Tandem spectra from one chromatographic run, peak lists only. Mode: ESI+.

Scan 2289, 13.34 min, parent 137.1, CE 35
mz,I
81.1,3
89.0,27
90.0,100
91.1,52
95.1,2
117.8,2
119.0,5
120.1,5

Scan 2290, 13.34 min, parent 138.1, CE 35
mz,I
91.0,100
117.2,2
120.0,3
126.2,2

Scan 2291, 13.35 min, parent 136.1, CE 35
mz,I
89.0,100
90.0,43
115.2,3
117.9,5
119.0,12

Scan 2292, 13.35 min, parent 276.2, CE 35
mz,I
140.2,10
155.1,57
156.1,100
157.2,62
158.2,14
231.1,9
234.3,9
240.4,14
241.1,14
258.3,49
259.0,88
261.3,21
267.3,14
276.3,18

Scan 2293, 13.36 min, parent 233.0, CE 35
mz,I
153.1,3
174.2,4
177.0,4
187.1,4
191.9,100
194.9,6
209.9,30
214.6,3
215.2,5
216.1,3
217.9,15

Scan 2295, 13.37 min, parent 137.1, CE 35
mz,I
81.1,3
89.0,30
90.0,100
91.0,41
95.0,2
119.0,6
120.0,4

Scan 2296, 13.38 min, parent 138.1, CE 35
mz,I
91.1,100
117.2,3
120.1,4
126.2,3

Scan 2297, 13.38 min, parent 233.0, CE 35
mz,I
153.0,5
174.2,6
177.0,4
187.1,6
189.1,5
192.0,100
194.9,6
209.8,30
215.1,9
216.1,3
218.1,15

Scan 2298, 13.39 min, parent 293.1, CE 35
mz,I
156.1,100
157.1,81
207.2,2
275.2,5
276.1,4

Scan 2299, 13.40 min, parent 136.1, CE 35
mz,I
89.0,100
90.0,43
115.3,5
117.9,7
119.0,14

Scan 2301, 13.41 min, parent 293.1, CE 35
mz,I
155.1,20
156.1,96
157.1,100
274.3,3
275.1,5
276.0,6

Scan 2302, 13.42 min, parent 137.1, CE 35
mz,I
81.0,2
90.0,100
91.0,9
95.1,3
116.3,2
118.9,3
120.0,4
125.1,2

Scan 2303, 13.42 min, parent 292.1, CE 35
mz,I
155.1,50
156.1,100
157.1,44
206.1,4
246.1,2
274.2,8
275.1,8
277.2,3
282.9,3
292.1,3

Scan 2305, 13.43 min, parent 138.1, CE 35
mz,I
91.1,100
120.0,4

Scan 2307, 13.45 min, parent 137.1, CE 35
mz,I
81.0,4
89.0,32
90.0,100
91.0,41
95.1,3
115.7,3
116.7,4
118.1,3
119.1,7
120.0,4
125.2,3

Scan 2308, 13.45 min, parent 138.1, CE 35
mz,I
91.0,100
120.0,4
126.1,2

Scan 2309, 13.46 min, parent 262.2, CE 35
mz,I
129.1,100
130.2,13
141.2,29
150.1,34
151.2,15
168.0,79
169.1,48
208.1,37
221.0,14
226.2,21
244.0,83
245.2,39
247.2,20
262.3,26

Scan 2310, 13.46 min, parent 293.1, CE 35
mz,I
109.0,5
156.1,100
157.1,89
189.2,6
207.2,18
243.3,5
246.9,11
248.1,4
251.2,5
252.2,4
275.2,30
276.1,42
278.3,4
283.9,9

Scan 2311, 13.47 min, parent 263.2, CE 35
mz,I
129.0,97
130.1,15
133.1,12
151.1,35
168.6,22
169.2,57
209.2,23
216.3,9
217.2,14
227.0,27
234.7,15
245.1,100
246.1,21
254.0,9

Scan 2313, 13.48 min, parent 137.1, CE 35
mz,I
81.1,3
89.1,31
90.1,100
91.0,48
95.1,2
116.3,4
118.0,3
119.0,6
120.1,5

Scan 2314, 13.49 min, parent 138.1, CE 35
mz,I
91.1,100
120.0,4

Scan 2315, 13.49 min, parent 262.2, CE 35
mz,I
129.1,100
149.2,33
150.1,28
151.2,25
168.0,79
169.1,59
208.2,41
215.2,22
216.2,20
226.0,38
244.1,90
245.2,78
247.1,42
262.3,27

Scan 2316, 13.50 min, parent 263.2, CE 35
mz,I
129.0,61
150.2,14
151.1,25
168.9,47
209.1,17
216.2,13
217.1,15
218.2,12
222.2,11
227.0,15
245.2,100
246.2,25
249.3,11
253.8,11

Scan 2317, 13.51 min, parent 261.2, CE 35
mz,I
129.2,56
134.2,26
148.1,41
166.9,18
168.0,25
207.0,18
214.2,18
215.1,26
220.0,37
225.1,18
243.2,100
244.1,45
246.1,18
252.0,34

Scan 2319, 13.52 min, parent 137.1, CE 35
mz,I
81.1,3
89.0,30
90.0,100
91.1,46
95.1,3
116.3,4
119.0,6
120.1,4
125.3,2

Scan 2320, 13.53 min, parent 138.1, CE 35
mz,I
91.1,100
117.2,2
120.0,4

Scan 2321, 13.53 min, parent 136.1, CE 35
mz,I
89.0,100
90.0,41
115.2,4
118.0,6
119.0,12
124.2,3

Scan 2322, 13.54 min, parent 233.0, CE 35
mz,I
153.1,4
171.1,3
174.2,7
177.0,5
187.2,8
189.2,6
191.9,100
195.1,4
209.9,34
214.2,3
215.1,10
216.1,5
218.0,14
223.8,2

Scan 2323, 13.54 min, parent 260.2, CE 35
mz,I
129.1,22
148.9,66
150.2,16
168.1,33
169.0,16
208.1,24
215.2,40
216.1,19
221.1,17
233.2,14
244.1,79
245.2,100
247.3,32
252.8,48

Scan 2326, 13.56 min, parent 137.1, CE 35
mz,I
81.1,3
90.0,100
91.2,8
95.0,3
109.0,2
118.9,3
120.0,5

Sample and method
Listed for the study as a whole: Medicago truncatula, blank sample
MS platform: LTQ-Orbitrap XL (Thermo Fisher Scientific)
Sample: organism: Medicago truncatula; tissue: shoot; cultivar: Jemalong A17; treatment: 13C-labeled
Data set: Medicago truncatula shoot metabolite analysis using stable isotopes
